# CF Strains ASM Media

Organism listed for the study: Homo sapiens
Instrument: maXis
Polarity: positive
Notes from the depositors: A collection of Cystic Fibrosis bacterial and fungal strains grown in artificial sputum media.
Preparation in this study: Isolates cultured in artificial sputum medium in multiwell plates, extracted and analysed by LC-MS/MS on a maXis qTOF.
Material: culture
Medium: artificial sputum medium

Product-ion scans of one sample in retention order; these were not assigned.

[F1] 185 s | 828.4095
mass/charge abundance %
   101.0737          12
   106.0701          12
   115.0368          12
   213.0885          10
   243.1292          11
   272.1136          10
   342.1946          10
   362.9980          10
   384.7545          12
   391.1481          10
   405.1171          10
   453.1541           9
   466.1351          12
   471.1722          10
   488.1959         100
   489.1974          17
   587.2669          34
   588.2761          15
   618.2683           9
   681.3572          12
   688.6618          11
   828.4077          12

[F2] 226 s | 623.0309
mass/charge abundance %
   128.9964          15
   159.0719          16
   169.0955          14
   189.0844          15
   213.1685          15
   237.0251          18
   316.1783          15
   319.0976          15
   320.1231          36
   321.1391          15
   354.9379          14
   387.0433          15
   393.9742          17
   440.7116          15
   445.2678          15
   455.9914          15
   457.9844          22
   475.9980          22
   477.9907          33
   540.0042          90
   558.0184          32
   623.0325         100

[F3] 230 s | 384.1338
mass/charge abundance %
   137.0311          13
   156.1398          44
   159.1121          13
   160.9957          15
   164.1283          13
   177.1297          14
   178.1244          18
   183.1508          72
   193.0826          12
   193.1046          12
   204.0970          11
   205.0970          13
   205.1318         100
   223.1477          13
   224.0572          13
   224.0925          32
   239.0894          12
   293.0999          13
   328.1053          12
   330.0814          13
   351.1208          15
   366.1262          12

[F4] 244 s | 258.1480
mass/charge abundance %
    82.9817          12
   144.9633          11
   145.0518          12
   148.8349          11
   149.0111          12
   159.0687         100
   172.0756          55
   172.1019          11
   173.0833          16
   182.1004          11
   183.0734          13
   184.0723          41
   185.0901          12
   186.0889          20
   197.0795          11
   198.0910          26
   200.0752          12
   200.1028          11
   209.0727          11
   241.1528          11
   242.1517          21
   258.1460          18

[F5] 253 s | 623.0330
mass/charge abundance %
   114.1030          12
   125.9947          15
   158.9968          13
   167.0829          14
   175.1195          15
   179.1540          13
   311.9442          14
   329.9623          25
   333.9498          14
   350.9471          14
   351.9633          18
   396.9654          13
   415.9724          13
   431.9219          13
   455.9861          34
   475.9886          19
   477.9884          29
   540.0089          71
   541.0160          15
   542.0225          15
   558.0261          27
   623.0325         100

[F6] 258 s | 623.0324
mass/charge abundance %
    84.0862          20
   125.9931          22
   159.1118          22
   167.0183          17
   235.1464          16
   238.0327          18
   262.0273          20
   267.9424          26
   285.2034          17
   286.9248          17
   329.9616          19
   331.9613          22
   393.9688          40
   399.1815          22
   415.9734          34
   450.4246          17
   457.9815          18
   475.9876          23
   477.9913          49
   540.0012         100
   558.0104          25
   623.0331          92

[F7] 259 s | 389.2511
mass/charge abundance %
   111.0426          11
   123.1170          10
   128.1059          10
   149.0250          12
   159.0767          15
   167.0388          10
   190.9556           8
   205.1282          10
   207.1084           9
   245.0672          12
   266.9249           8
   280.0370          12
   298.0471          10
   301.0099          11
   301.2238           9
   316.0158          17
   318.0205          12
   319.0297           9
   336.2744           8
   344.1388           9
   387.4301           9
   389.2513         100

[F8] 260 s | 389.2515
mass/charge abundance %
   102.0936           8
   110.0249          10
   123.1115           9
   133.0464          10
   142.1080           9
   149.0236          10
   167.0391          10
   168.0812           9
   184.1342          11
   191.1208          13
   205.1310           9
   225.0928           8
   247.0663           9
   298.0071          10
   316.0067           8
   335.0293           9
   342.0589           8
   344.1393           9
   354.0893          11
   387.1020           9
   387.7397           9
   389.2507         100

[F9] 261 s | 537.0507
mass/charge abundance %
   133.0303          10
   193.1543          10
   196.0660          10
   206.0693          19
   207.0780          12
   246.0692           9
   289.0809           8
   296.1672          13
   311.1897           9
   311.9832          12
   313.1565           9
   313.9762         100
   314.1669           9
   314.9816          18
   315.9806          19
   317.0981          10
   321.0465           9
   331.9877          31
   334.0332          11
   402.1744          10
   433.1619           9
   465.1921          10

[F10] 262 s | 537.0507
mass/charge abundance %
    88.0342          15
    97.9979          12
   136.0739          12
   185.1606          13
   206.0724          86
   207.0028          14
   207.0529          12
   207.0777          13
   208.0738          12
   275.1655          12
   282.0368          14
   295.9653          20
   306.2057          12
   312.0696          17
   312.0949          19
   313.9786         100
   314.0329          14
   314.9820          18
   315.9777          62
   316.9788          25
   351.1627          16
   360.1031          13

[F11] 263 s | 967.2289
mass/charge abundance %
   224.0906           4
   246.0638           8
   298.0073           8
   316.0177          29
   317.1988           5
   318.0128          17
   318.0553           3
   319.0160           3
   334.0272          14
   336.0254           8
   435.4196           4
   485.1070           4
   488.1226           3
   502.5715           3
   503.1204           8
   518.2681           4
   521.0823         100
   522.0842          39
   523.0746          31
   524.0845          10
   525.0756           5
   743.1865           4

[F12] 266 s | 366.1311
mass/charge abundance %
    87.0300          15
   106.0662          63
   114.0400          39
   115.0270          17
   115.0365          18
   123.1225          15
   142.0354          16
   146.0626          20
   160.0425         100
   162.0339          25
   173.0473          17
   176.9999          15
   178.9650          15
   186.0516          15
   194.0919          17
   200.0383          15
   201.0653          38
   206.0813          24
   217.0737          16
   218.0487          16
   238.1311          15
   333.0845          29

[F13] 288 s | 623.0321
mass/charge abundance %
   123.9909          13
   140.0703          13
   225.0698          12
   327.0305          14
   350.0349          13
   351.9757          14
   395.9622          12
   407.1727          14
   411.9801          18
   417.9743          14
   436.8184          16
   451.0414          13
   456.0015          30
   475.9965          22
   477.9987          33
   483.0762          13
   540.0019          54
   541.0040          21
   557.3525          16
   558.0230          20
   620.4161          12
   623.0327         100

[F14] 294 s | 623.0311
mass/charge abundance %
   164.9642          18
   216.0656          18
   246.9908          17
   285.9789          16
   291.9398          17
   298.1575          17
   331.9720          16
   346.1254          18
   351.9657          19
   360.4232          20
   372.0637          16
   413.9804          17
   415.9767          50
   433.9551          17
   455.9789          22
   475.9916          26
   476.0567          17
   477.9807          28
   540.0068         100
   558.0202          26
   559.0206          22
   623.0292          92

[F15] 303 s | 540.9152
mass/charge abundance %
   140.9941          12
   200.9543          22
   201.9561          12
   202.9565          17
   210.0683          44
   216.2415          14
   276.0335          12
   302.1980          14
   321.0786          12
   352.9482          73
   354.9460         100
   355.9498          16
   357.0017          13
   379.0355          68
   379.2034          12
   380.0378          18
   381.0328          87
   382.0358          19
   383.0919          13
   446.9294          16
   538.9233          12
   540.9109          24

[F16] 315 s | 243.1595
mass/charge abundance %
   129.0683           9
   130.0661          11
   132.0448          10
   146.0593           9
   157.1074          11
   159.0686          75
   160.0734          17
   166.0745          11
   167.0792          10
   168.0826          16
   169.0865          10
   172.0764          17
   173.0803          12
   174.0915          10
   175.0247          10
   182.0982          10
   183.0692          13
   183.1593           9
   184.0765         100
   185.0822          36
   186.0895          10
   198.0913          39

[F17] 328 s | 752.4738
mass/charge abundance %
   107.0532           4
   163.8914           4
   167.0210           4
   202.8993           3
   245.1733           4
   264.1422           4
   265.8481           3
   266.1526         100
   267.1541          21
   268.1657           4
   284.1668          11
   293.9272           3
   361.9917           3
   363.2333           4
   365.2824           4
   393.7358           3
   419.2096           3
   438.9773           3
   509.3145           7
   510.3150           3
   510.3598           4
   562.2580           3

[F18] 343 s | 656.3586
mass/charge abundance %
   121.0643           8
   135.0854          11
   136.0621          14
   143.9955           9
   176.8384          11
   178.9195           9
   200.8823           9
   206.0142           8
   270.1845         100
   271.1886          36
   274.0814           9
   311.0314          10
   337.2337           9
   341.9187          11
   352.0829           8
   369.1708           9
   384.2828           8
   399.1736           8
   409.1588          14
   433.2439          12
   525.7509          12
   553.9967           9

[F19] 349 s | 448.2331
mass/charge abundance %
   106.0723          14
   107.0840          14
   110.0958          13
   133.0660         100
   133.0944          12
   134.0675          14
   135.0809          13
   149.0145          12
   151.0780          15
   152.0813          14
   159.0818          11
   170.9772          14
   175.0666          12
   226.9404          10
   257.1817          14
   279.1398          15
   297.1516          15
   307.1385          10
   376.2784          12
   386.9531          16
   406.1343          14
   433.0953          11

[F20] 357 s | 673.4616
mass/charge abundance %
    86.1014           8
   117.0897          12
   133.0967           7
   168.9978           6
   236.9759           8
   259.0563           6
   263.0581          10
   297.1495           8
   299.1196           8
   317.2018          11
   318.2137           7
   319.2322           6
   336.0959           8
   338.2335          12
   341.2051          37
   342.2103          11
   349.2615           7
   357.2024          15
   359.2166         100
   360.2122          18
   453.1838           6
   637.4181           7

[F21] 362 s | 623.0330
mass/charge abundance %
   105.0021          26
   175.0349          27
   206.9711          21
   213.1102          30
   349.2279          26
   349.9564          26
   351.9612          28
   371.9642          23
   379.8572          26
   391.9860          22
   393.9654          36
   415.9635          24
   435.9790          25
   455.9969          34
   475.9961          47
   476.9886          23
   477.9919          43
   523.1425          21
   540.0106          97
   541.0043          25
   559.0136          45
   623.0304         100

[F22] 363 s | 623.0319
mass/charge abundance %
   127.9890          11
   201.0684           9
   212.9188          12
   216.0220          10
   245.9438          15
   270.1825           9
   311.9601          10
   331.9904          11
   332.9510          23
   353.9580          10
   354.9460          15
   373.9621          12
   415.9799          14
   424.6889          10
   475.9949          27
   477.9876          17
   478.9825          11
   494.0140          10
   540.0037          56
   541.1912          10
   558.0084          16
   623.0310         100

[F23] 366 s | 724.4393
mass/charge abundance %
   119.0911           4
   184.9904           4
   203.0269           5
   251.1577           3
   294.2805           4
   308.1925           4
   309.3026           4
   310.2193           3
   311.3098          10
   312.1865           3
   312.3095           7
   337.3221           4
   348.3636           4
   372.6707           4
   376.0168           5
   393.1999           3
   393.3060           5
   437.1955         100
   438.1935          41
   439.1969          12
   623.1925           4
   657.0673           4

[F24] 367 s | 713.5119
mass/charge abundance %
    99.0793           4
   117.0927           4
   143.0885           4
   156.8136           4
   170.9931           4
   188.0963           4
   201.9887           4
   277.0650           4
   280.2643           9
   281.2688           4
   282.2787          30
   282.3276           5
   283.2863           7
   296.2632           4
   296.8485           4
   297.2946          10
   299.3057         100
   299.3506           5
   300.3069          23
   437.1920          14
   471.1105           4
   497.1365           5

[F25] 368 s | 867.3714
mass/charge abundance %
   120.0911           6
   205.0856           5
   255.0475           5
   284.2012           5
   387.7949           5
   415.2242           5
   427.9568           5
   437.1969          29
   438.2035           7
   439.2027           5
   441.2005           5
   453.0367           6
   453.1682         100
   453.2430           7
   454.1752          20
   455.1678          14
   456.1688           9
   468.9085           5
   552.1608           5
   566.6981           5
   605.5491           8
   618.0474           5

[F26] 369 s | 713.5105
mass/charge abundance %
   188.2379           7
   192.8394           7
   194.9985           8
   211.2053           7
   256.7867           8
   280.2620          12
   282.2811          17
   283.2790           9
   291.2106           7
   294.1930           9
   296.1984           7
   297.2834           8
   299.3066         100
   300.3071          28
   301.3208           9
   338.1072           7
   348.1000           8
   366.8794           7
   437.1933          12
   454.1878           7
   527.0605           6
   621.0452           6

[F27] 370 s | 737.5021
mass/charge abundance %
   151.0060          11
   175.1481          12
   177.1400          12
   184.0747          14
   234.1738          12
   260.1645          11
   303.1175          12
   314.9810          12
   323.3083          13
   324.3027          11
   402.3095          12
   437.1926          50
   438.1854          23
   438.1987          18
   438.2091          23
   439.2034          17
   456.3123          10
   550.9507          14
   551.8376          10
   644.0110          12
   660.9803          11
   737.5027         100

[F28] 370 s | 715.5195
mass/charge abundance %
   115.0783          13
   117.0917          15
   175.1297          12
   177.1638          10
   241.1960          10
   252.8076          11
   280.2642          22
   283.2832          21
   291.2070          13
   299.3033         100
   300.1416          14
   300.3073          34
   301.3378          12
   310.9159          10
   339.2849          11
   355.9130          12
   438.1948          11
   442.9258          10
   477.1565          12
   618.2637          10
   639.9816          10
   657.0357          13

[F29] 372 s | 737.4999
mass/charge abundance %
   114.9666           6
   117.0907           7
   171.0735           7
   184.9984           9
   263.0906           6
   320.2136           8
   323.3039           7
   324.3054          17
   366.8566           7
   436.1415           6
   437.1509           7
   437.1931         100
   437.2756           7
   438.1910          29
   439.1898           9
   453.1758           7
   460.8718           8
   475.2180           8
   610.2584           7
   644.0115           7
   716.5187           6
   737.5057          56

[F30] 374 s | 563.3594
mass/charge abundance %
   130.1095          11
   133.0695          12
   143.1121          11
   179.0341          13
   233.0662          10
   270.1810          20
   272.2067          19
   281.1561          11
   284.1996          24
   292.1661          77
   293.1724          39
   294.1828         100
   294.2271          12
   295.1844          23
   295.2270          10
   297.9380          11
   310.1757          13
   312.0984          11
   415.0197          11
   437.2172          15
   467.0286          10
   504.2527          10
